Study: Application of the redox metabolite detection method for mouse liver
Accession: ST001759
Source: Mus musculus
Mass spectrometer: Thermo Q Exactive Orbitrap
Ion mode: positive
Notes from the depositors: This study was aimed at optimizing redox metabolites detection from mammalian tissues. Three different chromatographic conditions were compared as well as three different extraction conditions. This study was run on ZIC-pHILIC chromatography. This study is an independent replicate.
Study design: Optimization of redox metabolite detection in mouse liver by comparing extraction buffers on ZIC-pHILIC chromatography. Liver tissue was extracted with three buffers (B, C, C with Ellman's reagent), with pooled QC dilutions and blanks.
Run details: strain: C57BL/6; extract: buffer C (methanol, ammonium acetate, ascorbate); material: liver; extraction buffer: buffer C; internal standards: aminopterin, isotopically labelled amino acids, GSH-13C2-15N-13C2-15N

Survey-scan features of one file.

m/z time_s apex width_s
181.029 354 7.7e4 25
86.060 354 6.9e4 15
319.140 354 6.5e4 19
283.129 354 5.8e4 18
214.091 354 5.4e4 30
199.085 354 4.7e4 13
270.085 356 1.2e5 16
156.077 356 1.0e5 12
372.151 356 7.8e4 13
308.280 356 7.5e4 18
115.112 356 7.2e4 16
233.113 356 6.9e4 15
169.134 356 5.8e4 10
188.092 357 1.5e5 13
417.040 357 1.0e5 22
394.352 357 9.6e4 9
236.222 357 9.0e4 319
172.170 357 8.8e4 295
373.061 357 7.9e4 15
106.086 357 7.5e4 13
448.349 357 7.0e4 16
240.142 357 6.4e4 15
381.085 357 5.3e4 16
118.072 359 2.6e5 7
119.086 359 1.8e5 22
575.124 359 1.5e5 16
610.183 359 1.4e5 19
87.100 359 8.6e4 13
234.185 359 6.4e4 244
204.107 360 1.5e5 18
118.069 360 1.5e5 24
102.091 360 1.3e5 25
119.035 360 9.5e4 10
92.110 360 9.4e4 18
327.252 360 9.2e4 16
74.060 360 4.6e4 15
806.568 362 2.1e5 10
786.598 362 1.2e5 22
473.177 362 1.2e5 13
292.066 362 1.1e5 16
178.152 362 1.0e5 223
333.100 362 8.7e4 22
784.581 362 8.5e4 21
408.148 362 8.0e4 9
471.105 362 7.2e4 22
312.362 362 6.6e4 18
252.123 362 6.2e4 39
588.446 362 6.0e4 33
782.568 363 2.0e5 13
192.050 365 1.5e5 27
294.227 365 6.5e4 99
155.107 365 5.9e4 174
177.055 365 5.1e4 24
209.154 366 8.5e4 28
91.769 366 5.0e4 28
497.133 368 1.5e5 22
444.331 368 1.3e5 7
163.075 368 1.2e5 52
783.569 368 1.2e5 13
493.350 368 1.2e5 68
479.150 368 9.5e4 12
98.984 368 8.8e4 33
519.115 368 8.1e4 18
394.353 368 8.0e4 38
149.117 368 7.0e4 30
104.053 371 2.4e5 13
84.044 371 1.5e5 19
194.022 371 9.1e4 19
144.081 371 8.6e4 13
147.077 372 1.4e5 13
249.061 372 1.2e5 21
176.139 372 1.0e5 30
146.060 374 1.0e5 21
526.432 374 9.1e4 54
143.082 374 8.3e4 18
139.017 374 7.6e4 7
233.051 374 7.2e4 13
151.112 374 5.6e4 42
577.414 374 4.0e4 47
171.076 375 2.4e5 19
102.055 375 1.3e5 28
227.043 375 1.3e5 15
298.347 375 4.6e4 32
360.977 375 4.5e4 93
234.145 377 2.6e5 18
159.092 377 7.4e4 15
156.138 377 6.2e4 47
113.060 377 5.8e4 158
708.488 377 4.8e4 68
232.170 377 4.7e4 51
280.162 377 4.5e4 89
126.055 377 4.5e4 51
139.112 377 4.4e4 124
217.107 377 4.2e4 11
452.395 377 3.9e4 21
550.218 377 3.7e4 96
170.970 378 1.1e5 12
144.066 378 9.3e4 24
521.381 378 9.0e4 89
437.345 378 7.3e4 107
424.363 378 6.4e4 51
512.416 378 5.5e4 47
628.550 378 4.6e4 121
277.237 378 4.6e4 17
489.361 378 4.3e4 42
287.222 378 4.2e4 96
308.279 378 4.1e4 101
107.070 378 4.1e4 59
318.191 378 4.0e4 15
288.144 378 3.9e4 12
173.154 378 3.8e4 47
153.128 378 3.5e4 41
341.397 378 3.5e4 48
665.465 378 3.0e4 32
220.199 378 2.5e4 14
161.092 380 6.6e4 20
327.253 380 6.0e4 116
291.253 380 4.4e4 110
248.163 380 4.3e4 6
334.338 380 3.9e4 9
319.284 380 3.5e4 12
177.113 380 3.1e4 12
354.285 380 3.0e4 26
203.103 381 1.2e5 20
114.055 381 6.9e4 23
460.269 381 4.4e4 93
284.331 381 2.9e4 9
316.175 383 1.3e5 20
807.571 383 5.4e4 15
336.311 383 5.3e4 77
289.274 383 5.2e4 68
202.108 383 2.4e4 17
496.340 384 1.5e5 6
176.128 384 7.1e4 17
236.998 384 6.7e4 39
786.600 384 6.4e4 62
305.268 384 5.5e4 92
784.581 384 5.2e4 38
549.413 384 4.4e4 72
783.571 384 4.3e4 42
74.060 384 4.0e4 47
252.159 384 3.4e4 44
244.933 384 3.4e4 60
239.128 384 2.7e4 8
193.159 384 2.5e4 27
930.846 384 2.3e4 8
162.112 386 1.5e5 18
168.123 386 4.3e4 89
473.103 386 2.9e4 23
200.201 386 2.6e4 14
127.112 386 2.4e4 21
157.097 386 2.3e4 20
295.129 387 1.4e5 24
362.218 387 5.4e4 12
169.134 387 3.8e4 45
174.112 387 3.7e4 47
522.385 387 3.5e4 42
357.283 387 3.4e4 20
319.136 389 8.8e4 14
226.180 389 8.1e4 128
431.384 389 5.9e4 124
471.105 389 4.5e4 101
518.432 389 4.3e4 95
355.116 389 3.2e4 24
494.353 389 3.1e4 8
222.113 389 2.9e4 11
205.082 389 2.9e4 14
185.117 389 2.8e4 24
201.087 390 2.4e5 17
218.113 390 2.1e5 18
159.076 390 1.4e5 20
111.055 390 1.3e5 18
306.191 390 8.0e4 18
146.081 390 6.2e4 18
493.408 390 4.0e4 87
109.101 390 3.5e4 66
449.294 390 3.4e4 36
279.180 390 3.3e4 23
411.179 390 3.3e4 12
537.356 390 3.3e4 56
187.037 390 3.3e4 9
221.138 390 2.6e4 21
240.096 392 1.1e5 26
416.373 392 6.8e4 56
226.081 392 3.4e4 41
220.133 392 3.3e4 36
138.060 392 3.2e4 17
197.154 392 3.0e4 17
89.071 392 2.9e4 14
138.062 392 2.8e4 9
266.075 393 8.9e4 20
408.273 393 6.0e4 110
186.076 393 4.6e4 39
421.322 393 3.9e4 72
125.096 393 3.4e4 47
173.092 393 3.1e4 17
336.105 393 2.9e4 18
186.160 393 2.7e4 12
316.188 393 2.7e4 15
113.000 393 2.4e4 11
